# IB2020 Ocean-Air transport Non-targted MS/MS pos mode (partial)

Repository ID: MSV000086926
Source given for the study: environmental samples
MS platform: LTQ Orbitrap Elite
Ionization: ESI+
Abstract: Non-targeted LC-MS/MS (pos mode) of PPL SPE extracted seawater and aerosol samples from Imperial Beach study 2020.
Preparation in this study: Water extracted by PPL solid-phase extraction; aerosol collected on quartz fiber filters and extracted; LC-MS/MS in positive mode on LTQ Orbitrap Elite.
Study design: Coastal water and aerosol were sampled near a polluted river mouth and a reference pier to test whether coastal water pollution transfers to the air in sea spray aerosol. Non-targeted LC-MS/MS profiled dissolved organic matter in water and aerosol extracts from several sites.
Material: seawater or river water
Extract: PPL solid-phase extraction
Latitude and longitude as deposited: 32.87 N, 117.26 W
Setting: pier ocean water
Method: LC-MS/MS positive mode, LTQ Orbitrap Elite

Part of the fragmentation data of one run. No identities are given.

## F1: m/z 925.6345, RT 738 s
279.060:176 323.085:811 324.089:77 367.111:999 368.114:118 381.296:88 399.307:131 411.137:559 412.141:76 425.322:104 443.332:335 444.336:82 455.163:261 469.348:135 487.359:643 488.362:162 499.189:90 505.287:63 513.371:73 523.300:55 531.384:643 532.388:175 549.313:108 575.411:312 576.414:100 593.340:99 619.437:124 925.630:563

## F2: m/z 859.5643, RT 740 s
73.924:7 111.978:11 125.000:19 133.086:15 149.809:9 169.025:26 231.916:7 304.774:9 449.021:8 583.253:9 698.332:8 734.091:12 752.400:8 859.560:999

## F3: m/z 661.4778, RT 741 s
146.981:31 191.005:20 235.033:55 279.059:133 337.269:35 355.280:428 391.218:21 399.306:518 435.247:124 479.272:999 489.354:26 661.475:837

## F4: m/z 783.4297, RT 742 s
270.985:109 273.179:89 288.995:22 329.026:48 555.218:999 556.222:248 557.220:37 783.426:444

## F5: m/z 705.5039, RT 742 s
146.981:57 235.033:65 279.059:516 280.061:29 283.261:34 323.085:202 337.270:122 355.280:269 356.285:28 381.296:41 399.306:999 400.309:143 417.235:25 435.246:96 443.332:336 444.335:59 446.348:43 453.216:30 461.260:60 474.375:22 479.273:173 480.275:20 523.297:307 524.303:50 705.500:894

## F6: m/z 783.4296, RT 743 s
270.985:117 273.179:99 288.996:21 329.027:53 555.219:999 556.222:252 557.220:36 783.426:483

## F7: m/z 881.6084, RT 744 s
279.059:310 323.085:999 324.090:75 337.270:68 367.111:896 368.115:92 381.296:98 399.306:212 411.137:350 412.139:46 425.321:92 443.332:559 444.336:118 455.163:137 469.346:86 479.272:67 487.358:723 488.362:189 505.289:88 513.375:50 523.297:54 531.384:444 532.388:116 549.313:84 575.410:200 576.411:50 593.335:58 881.603:617

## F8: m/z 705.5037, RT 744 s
146.981:43 235.033:74 279.059:506 280.063:21 323.085:208 327.076:34 337.270:122 355.280:267 356.284:27 381.297:38 391.220:21 399.306:999 400.309:108 417.238:22 435.247:107 443.332:340 444.339:39 446.347:39 453.220:33 461.262:66 474.374:23 479.272:180 505.291:36 523.298:317 524.302:31 579.357:28 705.500:894

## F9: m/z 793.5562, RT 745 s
146.981:31 235.033:56 279.059:515 280.062:40 323.085:935 324.088:89 337.271:97 355.280:70 367.111:622 368.115:55 381.296:91 399.306:630 400.309:110 411.139:30 425.322:70 435.245:60 443.333:798 444.336:162 461.261:45 479.273:104 487.358:585 488.362:142 505.288:64 523.299:87 531.383:58 549.313:60 567.326:28 793.552:999

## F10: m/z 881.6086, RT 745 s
279.059:258 323.085:999 324.088:86 337.270:67 367.111:920 368.114:96 381.296:94 399.306:200 411.137:367 412.139:50 425.321:97 443.332:550 444.336:118 455.163:129 469.349:68 479.270:60 487.358:681 488.361:162 505.287:69 513.372:49 523.298:46 531.384:450 532.388:106 549.313:91 575.409:187 576.413:49 593.340:52 881.603:756

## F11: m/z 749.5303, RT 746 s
104.106:49 146.981:42 227.199:24 235.033:104 279.059:487 280.061:36 323.085:999 324.088:71 337.270:121 355.280:198 356.283:30 367.111:117 381.296:103 399.306:822 400.310:153 417.234:31 435.245:86 443.332:916 444.335:181 461.261:50 479.272:187 480.275:33 487.358:151 488.360:35 505.288:69 523.298:94 567.323:70 749.526:800

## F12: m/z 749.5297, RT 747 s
104.106:47 146.981:47 227.198:26 235.033:111 279.059:518 280.063:23 323.085:999 324.089:65 337.269:137 355.280:241 356.282:31 367.111:99 381.296:105 399.306:835 400.309:120 417.235:30 435.246:81 443.332:983 444.335:141 461.259:41 479.272:211 480.279:33 487.357:189 488.361:31 505.288:66 523.296:98 567.324:84 749.526:911

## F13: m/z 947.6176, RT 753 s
53.924:7 53.998:8 61.055:8 89.998:8 171.903:9 220.039:9 227.200:206 238.913:9 255.231:99 261.191:8 296.332:13 307.805:11 347.755:10 363.005:10 558.135:9 561.269:9 569.840:9 642.712:10 700.791:9 706.353:9 765.218:9 947.611:999

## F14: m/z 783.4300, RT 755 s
270.985:102 273.179:86 288.995:22 329.026:52 555.218:999 556.222:231 783.426:452

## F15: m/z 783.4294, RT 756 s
270.985:117 273.179:98 288.996:23 329.026:69 555.218:999 556.222:201 783.425:357

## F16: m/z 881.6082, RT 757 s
279.059:349 323.085:999 324.089:80 337.271:71 367.111:905 368.115:82 381.296:113 399.307:197 400.309:42 411.137:350 425.321:85 443.332:651 444.336:108 455.163:110 461.261:42 469.347:75 479.270:59 487.358:733 488.361:151 505.288:77 523.298:84 531.385:413 532.387:93 549.314:97 567.326:39 575.411:217 593.342:48 881.604:678

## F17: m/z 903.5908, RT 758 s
62.954:5 75.049:6 76.954:7 85.101:7 94.933:6 119.889:6 125.000:12 133.085:11 135.064:6 197.853:6 239.957:6 287.313:7 299.375:6 417.789:6 585.103:9 660.316:7 736.422:6 903.586:999

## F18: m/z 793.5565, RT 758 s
146.980:35 235.033:67 279.059:594 323.085:955 324.088:72 337.270:124 355.279:114 367.111:606 368.115:40 381.296:86 399.306:740 400.310:115 411.137:37 425.322:53 435.245:62 443.332:776 444.336:145 461.261:67 479.272:131 480.277:31 487.358:560 488.361:125 505.290:63 523.298:123 531.385:51 549.314:72 567.324:50 793.549:999

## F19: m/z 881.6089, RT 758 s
279.059:305 323.085:999 324.087:84 337.271:52 367.111:891 368.116:65 381.296:101 399.307:245 411.138:344 425.323:94 443.332:615 444.336:112 455.164:131 461.262:36 469.350:69 479.273:70 487.359:752 488.362:147 505.286:101 513.374:41 523.301:70 531.385:422 532.389:81 549.313:89 575.410:180 576.416:42 593.340:69 881.604:801

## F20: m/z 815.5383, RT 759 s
52.929:6 55.033:6 55.951:6 61.077:6 89.114:6 113.895:6 192.123:7 211.091:7 215.804:6 223.043:7 241.973:7 276.090:7 306.274:7 369.420:10 377.996:6 455.271:6 486.372:16 523.924:7 558.373:11 680.791:6 721.126:7 807.906:6 815.531:999

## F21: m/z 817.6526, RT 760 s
86.044:5 350.140:5 515.241:5 525.483:5 817.650:999

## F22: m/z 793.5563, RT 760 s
146.981:40 235.033:48 279.060:508 280.063:30 323.086:890 324.088:67 337.271:126 355.280:110 367.112:577 368.115:37 381.297:80 399.307:661 400.310:114 411.138:33 425.325:58 435.248:61 443.333:757 444.336:146 461.259:62 479.273:117 487.359:542 488.362:103 505.286:65 523.298:78 531.384:68 549.312:50 567.325:32 793.549:999

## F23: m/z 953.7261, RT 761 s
59.028:7 70.973:8 81.003:7 89.002:7 144.174:8 166.217:9 172.791:8 224.225:11 224.838:8 227.200:16 246.000:9 367.264:8 377.814:9 410.284:8 416.441:8 443.028:7 455.245:8 479.777:9 579.142:8 604.472:7 606.143:7 828.522:9 953.722:999

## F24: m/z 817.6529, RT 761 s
816.536:249 817.650:999

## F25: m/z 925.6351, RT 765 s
279.059:167 323.085:832 324.088:39 337.269:51 367.111:999 381.296:78 399.306:132 411.138:531 425.322:115 443.332:411 455.163:217 469.349:90 479.268:43 487.358:661 488.365:78 499.192:77 505.288:92 513.376:60 523.293:56 531.384:563 532.388:74 549.314:119 557.393:45 575.410:249 593.342:80 619.435:120 637.357:55 925.627:737

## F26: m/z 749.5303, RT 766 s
71.085:22 104.105:25 146.981:54 235.033:114 279.059:529 323.085:905 324.088:35 337.269:109 355.280:278 367.112:100 381.294:91 391.220:27 399.306:908 400.312:49 417.235:34 425.320:33 435.245:104 443.333:907 444.336:36 461.263:55 479.272:177 487.358:172 505.289:79 523.299:82 567.326:63 749.527:999

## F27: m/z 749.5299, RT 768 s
146.981:63 203.127:47 225.109:165 235.034:98 279.059:460 323.085:805 324.089:38 337.270:99 355.280:262 356.284:27 367.111:96 381.296:79 399.306:812 400.310:100 417.236:37 435.246:86 443.332:790 444.336:66 461.263:45 465.244:238 479.272:184 487.359:133 505.290:52 523.298:76 547.394:317 548.400:56 567.327:73 749.525:999

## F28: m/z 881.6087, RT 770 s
279.059:263 323.085:999 324.089:56 337.269:75 367.111:811 368.110:52 381.296:105 399.306:187 400.311:37 411.137:288 425.322:75 443.332:616 444.335:99 455.163:127 461.262:37 469.346:46 479.273:73 487.358:737 488.362:135 505.288:68 513.370:45 523.297:55 531.384:348 532.386:71 549.313:105 575.408:171 593.345:61 881.604:807

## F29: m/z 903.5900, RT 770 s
89.059:10 124.999:10 133.085:10 169.025:7 193.054:6 232.063:6 257.078:6 282.132:6 293.075:6 304.220:7 348.260:6 419.091:6 603.218:6 702.122:7 832.146:6 836.369:6 837.633:7 903.586:999

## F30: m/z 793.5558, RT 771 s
146.980:30 235.033:75 279.059:604 280.062:36 323.085:817 324.088:51 337.270:126 355.280:118 367.111:536 368.117:34 381.297:85 399.306:775 400.310:123 411.137:41 425.320:71 435.247:66 443.332:732 444.336:115 461.259:60 479.274:115 487.358:509 488.361:61 505.289:60 517.369:30 523.299:102 531.386:61 549.316:56 793.551:999

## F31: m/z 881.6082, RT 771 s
279.059:297 323.085:999 324.087:55 337.270:69 367.111:891 368.114:44 381.296:88 399.306:207 411.137:298 425.322:83 435.249:30 443.332:613 444.335:56 455.164:119 461.262:38 469.348:46 479.273:66 487.358:699 488.361:74 505.288:91 513.373:37 523.299:56 531.383:373 532.391:39 549.316:90 575.410:159 593.341:54 881.603:860

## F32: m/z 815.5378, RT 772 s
63.082:7 63.940:6 73.987:6 85.910:6 100.857:6 104.107:15 119.882:5 139.054:6 192.124:12 252.213:6 352.919:7 431.488:6 436.921:6 486.378:18 538.536:6 558.374:14 815.529:999

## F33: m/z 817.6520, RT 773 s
96.959:7 108.113:7 110.960:7 118.880:7 128.909:7 135.179:6 144.015:7 174.045:6 182.841:7 252.295:7 269.885:7 319.270:7 361.144:8 443.892:7 456.046:7 527.187:7 621.044:8 660.247:7 670.326:7 817.651:999

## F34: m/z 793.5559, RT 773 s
146.980:31 235.033:48 279.059:559 280.063:42 323.085:784 324.090:45 337.270:114 355.280:99 367.111:465 368.115:31 381.296:78 399.306:662 400.311:90 411.137:34 425.318:43 435.245:64 443.332:659 444.334:117 461.263:40 479.272:104 487.358:447 488.359:91 505.288:48 517.370:36 523.300:72 531.382:51 549.314:51 793.552:999

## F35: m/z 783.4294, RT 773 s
270.985:101 273.179:97 288.995:25 329.026:53 555.218:999 556.221:100 783.426:395

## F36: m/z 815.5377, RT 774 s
79.877:6 87.120:6 104.107:15 123.908:5 143.026:5 169.025:9 192.122:19 193.100:6 232.170:7 331.800:6 374.407:6 384.823:7 457.228:11 486.377:31 487.380:7 526.911:7 558.373:11 589.256:7 623.493:6 663.393:7 774.453:7 815.528:999

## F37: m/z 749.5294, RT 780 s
146.979:38 227.198:26 235.033:105 279.059:424 323.085:748 337.269:109 355.280:266 367.110:86 381.295:79 399.306:772 400.308:26 417.232:31 425.323:27 435.247:82 443.332:788 444.335:21 461.263:54 479.271:172 487.358:127 505.288:60 523.297:68 567.327:54 617.703:18 749.527:999

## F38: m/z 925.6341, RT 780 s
279.059:177 323.085:807 337.271:48 367.112:999 368.113:34 381.294:116 399.305:117 411.137:520 425.322:97 443.333:421 455.162:206 469.349:104 479.269:51 487.359:702 488.362:84 499.191:76 505.289:79 513.374:66 523.296:60 531.384:615 532.385:48 549.317:103 567.320:33 575.411:299 593.339:112 619.436:116 637.357:58 925.629:660

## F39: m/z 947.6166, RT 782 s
64.956:8 68.027:8 84.022:7 102.951:8 111.035:8 146.084:9 174.796:8 176.120:9 227.199:223 241.215:68 255.231:40 269.246:10 282.714:10 285.776:9 311.294:10 395.700:8 406.030:9 414.053:8 458.240:10 546.325:8 645.256:10 757.882:10 796.327:9 838.898:8 947.612:999

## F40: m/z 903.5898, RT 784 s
55.967:5 82.987:5 118.953:5 125.000:11 125.069:5 140.878:6 190.070:8 227.200:27 234.134:6 255.230:6 275.875:6 283.262:6 368.197:6 368.312:7 429.725:6 449.433:6 501.255:6 647.968:6 717.956:6 734.259:6 798.892:6 886.267:6 903.586:999

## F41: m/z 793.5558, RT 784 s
235.033:69 279.059:561 280.062:36 323.085:769 324.085:49 337.271:127 355.281:115 367.111:476 368.116:38 381.297:94 399.306:705 400.310:121 411.137:37 425.321:35 435.247:70 443.332:670 444.336:128 461.262:62 479.271:120 487.358:488 488.360:86 505.288:61 517.366:46 523.300:104 531.386:40 545.404:34 549.313:55 793.553:999

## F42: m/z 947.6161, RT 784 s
74.067:8 89.059:8 145.164:9 171.136:10 199.169:20 227.199:207 239.155:9 241.215:68 255.231:35 283.262:18 296.840:9 515.699:9 552.419:9 680.041:9 930.952:9 947.611:999

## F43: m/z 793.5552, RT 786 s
146.981:42 235.033:71 279.059:558 323.085:801 324.089:49 337.269:119 355.280:93 367.111:500 368.114:40 381.296:80 399.307:727 400.309:101 411.137:41 425.322:49 435.246:74 443.332:657 444.335:92 461.261:60 479.271:139 487.358:472 488.364:78 505.289:53 517.365:48 523.297:78 531.388:46 545.398:44 549.312:42 793.554:999

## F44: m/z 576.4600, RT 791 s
58.978:6 72.953:7 89.059:8 92.055:6 115.131:8 186.806:7 195.121:27 255.147:7 273.327:9 297.014:8 334.235:219 334.745:8 343.005:7 348.247:15 352.247:12 362.262:12 510.357:7 576.462:999

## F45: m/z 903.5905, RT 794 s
199.168:20 227.200:462 255.231:239 283.263:21 903.586:999

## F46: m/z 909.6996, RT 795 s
68.060:5 141.853:6 143.854:6 197.768:6 268.086:6 280.972:5 353.214:5 463.975:5 491.651:6 556.219:6 819.187:5 891.084:8 909.695:999

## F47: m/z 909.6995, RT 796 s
127.123:5 140.062:7 212.243:5 293.833:6 599.575:5 722.321:5 909.695:999

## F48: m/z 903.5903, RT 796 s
90.959:11 199.168:22 227.199:430 255.231:204 283.262:19 501.260:9 903.586:999

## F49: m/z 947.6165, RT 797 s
65.928:9 69.883:9 121.859:9 213.185:15 227.200:159 241.215:172 255.232:11 257.096:9 269.246:23 368.249:9 572.995:10 947.611:999

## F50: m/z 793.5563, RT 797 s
146.980:25 235.033:42 279.059:534 323.085:731 324.089:34 337.269:121 355.280:108 367.111:474 381.298:66 399.306:682 400.312:55 411.138:55 425.324:61 435.247:52 443.332:662 444.338:62 461.263:53 479.274:101 487.359:457 488.363:45 505.289:66 517.368:41 523.297:82 531.381:48 545.402:33 549.313:51 611.354:27 793.552:999

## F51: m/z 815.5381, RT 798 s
50.925:6 95.085:7 104.107:18 125.000:10 128.049:6 128.057:6 160.097:7 165.927:6 173.039:6 192.123:15 251.952:6 259.035:7 486.374:13 487.382:8 535.267:13 539.447:7 558.376:7 815.529:999
